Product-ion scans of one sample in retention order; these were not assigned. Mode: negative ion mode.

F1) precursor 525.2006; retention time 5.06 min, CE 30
| m/z | Int. |
| ----- | ----- |
| 128.0336 | 999 |
| 185.0583 | 930 |
| 424.1655 | 939 |
| 465.0730 | 246 |

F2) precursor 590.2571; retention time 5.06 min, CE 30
| m/z | Int. |
| ----- | ----- |
| 560.2455 | 200 |
| 590.2514 | 999 |

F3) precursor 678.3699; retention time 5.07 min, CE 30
| m/z | Int. |
| ----- | ----- |
| 61.9885 | 999 |

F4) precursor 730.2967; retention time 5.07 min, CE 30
| m/z | Int. |
| ----- | ----- |
| 114.0572 | 41 |
| 116.9305 | 999 |

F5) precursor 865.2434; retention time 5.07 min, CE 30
| m/z | Int. |
| ----- | ----- |
| 745.0237 | 206 |
| 789.2413 | 530 |
| 847.2410 | 220 |
| 865.2315 | 999 |

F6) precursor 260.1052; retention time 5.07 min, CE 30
| m/z | Int. |
| ----- | ----- |
| 113.9995 | 158 |
| 145.0943 | 89 |
| 218.0970 | 109 |
| 221.8903 | 220 |
| 222.1224 | 221 |
| 224.0370 | 111 |
| 224.1898 | 222 |
| 224.9903 | 999 |
| 225.9567 | 334 |
| 226.1582 | 223 |
| 226.7542 | 669 |
| 227.1564 | 112 |
| 228.7614 | 559 |
| 229.0130 | 336 |
| 229.1978 | 112 |

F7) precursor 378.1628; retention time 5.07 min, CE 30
| m/z | Int. |
| ----- | ----- |
| 151.0906 | 201 |
| 152.0758 | 181 |
| 164.0748 | 188 |
| 299.1358 | 509 |
| 315.1658 | 174 |
| 343.1295 | 999 |

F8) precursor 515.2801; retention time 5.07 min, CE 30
| m/z | Int. |
| ----- | ----- |
| 201.0920 | 54 |
| 471.2550 | 999 |
| 471.2837 | 178 |

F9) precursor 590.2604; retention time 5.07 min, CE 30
| m/z | Int. |
| ----- | ----- |
| 560.2307 | 93 |
| 590.2579 | 999 |

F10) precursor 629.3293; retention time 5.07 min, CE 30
| m/z | Int. |
| ----- | ----- |
| 599.3243 | 812 |
| 629.3328 | 999 |

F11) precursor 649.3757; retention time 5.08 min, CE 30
| m/z | Int. |
| ----- | ----- |
| 427.2563 | 66 |
| 428.2631 | 83 |
| 428.2802 | 50 |
| 613.3781 | 999 |

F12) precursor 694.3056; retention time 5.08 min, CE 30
| m/z | Int. |
| ----- | ----- |
| 612.3684 | 191 |
| 634.3459 | 448 |
| 650.2749 | 118 |
| 650.2925 | 296 |
| 694.3123 | 999 |

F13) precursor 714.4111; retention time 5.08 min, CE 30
| m/z | Int. |
| ----- | ----- |
| 670.3361 | 22 |
| 670.3788 | 44 |
| 670.4026 | 50 |
| 714.4009 | 999 |

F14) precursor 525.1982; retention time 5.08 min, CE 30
| m/z | Int. |
| ----- | ----- |
| 128.0363 | 856 |
| 185.0554 | 999 |
| 229.0917 | 337 |
| 257.0876 | 71 |
| 295.1117 | 612 |
| 424.1441 | 458 |
| 463.2064 | 96 |
| 481.1615 | 195 |
| 525.1959 | 714 |

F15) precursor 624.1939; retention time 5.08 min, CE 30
| m/z | Int. |
| ----- | ----- |
| 128.0342 | 104 |
| 171.0743 | 57 |
| 215.0661 | 49 |
| 249.0550 | 999 |
| 328.0464 | 38 |
| 606.1875 | 40 |
| 624.1980 | 302 |

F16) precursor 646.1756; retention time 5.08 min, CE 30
| m/z | Int. |
| ----- | ----- |
| 249.0513 | 265 |
| 271.0316 | 645 |
| 271.0406 | 277 |
| 318.0963 | 999 |

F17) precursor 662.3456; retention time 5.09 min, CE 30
| m/z | Int. |
| ----- | ----- |
| 412.0452 | 38 |
| 574.2764 | 120 |
| 662.3423 | 999 |

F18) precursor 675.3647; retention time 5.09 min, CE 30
| m/z | Int. |
| ----- | ----- |
| 61.9883 | 620 |
| 427.2709 | 34 |
| 612.3729 | 999 |
| 675.3619 | 394 |

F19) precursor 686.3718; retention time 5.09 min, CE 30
| m/z | Int. |
| ----- | ----- |
| 612.3600 | 167 |
| 612.3831 | 999 |
| 642.3481 | 85 |
| 668.3461 | 304 |

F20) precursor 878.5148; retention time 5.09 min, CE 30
| m/z | Int. |
| ----- | ----- |
| 105.0208 | 50 |
| 265.0563 | 276 |
| 265.1473 | 999 |
| 878.5190 | 120 |

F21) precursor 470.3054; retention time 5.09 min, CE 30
| m/z | Int. |
| ----- | ----- |
| 61.9896 | 195 |
| 63.9938 | 142 |
| 114.0577 | 114 |
| 428.2753 | 147 |
| 470.3106 | 999 |

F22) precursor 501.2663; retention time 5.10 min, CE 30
| m/z | Int. |
| ----- | ----- |
| 351.0979 | 41 |
| 457.2378 | 999 |
| 457.2617 | 209 |
| 467.1561 | 235 |
| 501.2634 | 584 |

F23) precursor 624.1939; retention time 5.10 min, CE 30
| m/z | Int. |
| ----- | ----- |
| 128.0351 | 175 |
| 171.0768 | 66 |
| 231.0412 | 36 |
| 249.0553 | 999 |
| 624.1980 | 422 |

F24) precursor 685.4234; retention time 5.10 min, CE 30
| m/z | Int. |
| ----- | ----- |
| 249.0546 | 821 |
| 655.4043 | 666 |
| 655.4311 | 999 |
| 667.4221 | 672 |

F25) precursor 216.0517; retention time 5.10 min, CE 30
| m/z | Int. |
| ----- | ----- |
| 61.9902 | 114 |
| 74.0215 | 999 |
| 97.0300 | 715 |
| 100.9362 | 292 |
| 123.0075 | 644 |

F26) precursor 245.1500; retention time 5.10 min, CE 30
| m/z | Int. |
| ----- | ----- |
| 116.9476 | 999 |

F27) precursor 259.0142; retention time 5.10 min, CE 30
| m/z | Int. |
| ----- | ----- |
| 96.9585 | 999 |
| 199.1675 | 229 |
| 259.0167 | 849 |

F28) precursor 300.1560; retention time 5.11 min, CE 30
| m/z | Int. |
| ----- | ----- |
| 85.0159 | 429 |
| 94.0282 | 812 |
| 94.0343 | 721 |
| 114.0558 | 99 |
| 197.1323 | 522 |
| 273.1436 | 999 |

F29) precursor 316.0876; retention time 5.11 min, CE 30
| m/z | Int. |
| ----- | ----- |
| 61.9886 | 999 |

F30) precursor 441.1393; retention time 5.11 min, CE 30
| m/z | Int. |
| ----- | ----- |
| 41.9984 | 58 |
| 111.0189 | 345 |
| 277.0788 | 198 |
| 351.1138 | 167 |
| 381.1378 | 58 |
| 441.1350 | 999 |

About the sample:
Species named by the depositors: Galaxea fascicularis, Clavularia inflata
Mass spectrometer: ABI Sciex 6600 TripleTOF
Method: HILIC, negative mode
Time: 72 h
Treatment: heat stress (33 °C)
Material: whole coral holobiont
Sample: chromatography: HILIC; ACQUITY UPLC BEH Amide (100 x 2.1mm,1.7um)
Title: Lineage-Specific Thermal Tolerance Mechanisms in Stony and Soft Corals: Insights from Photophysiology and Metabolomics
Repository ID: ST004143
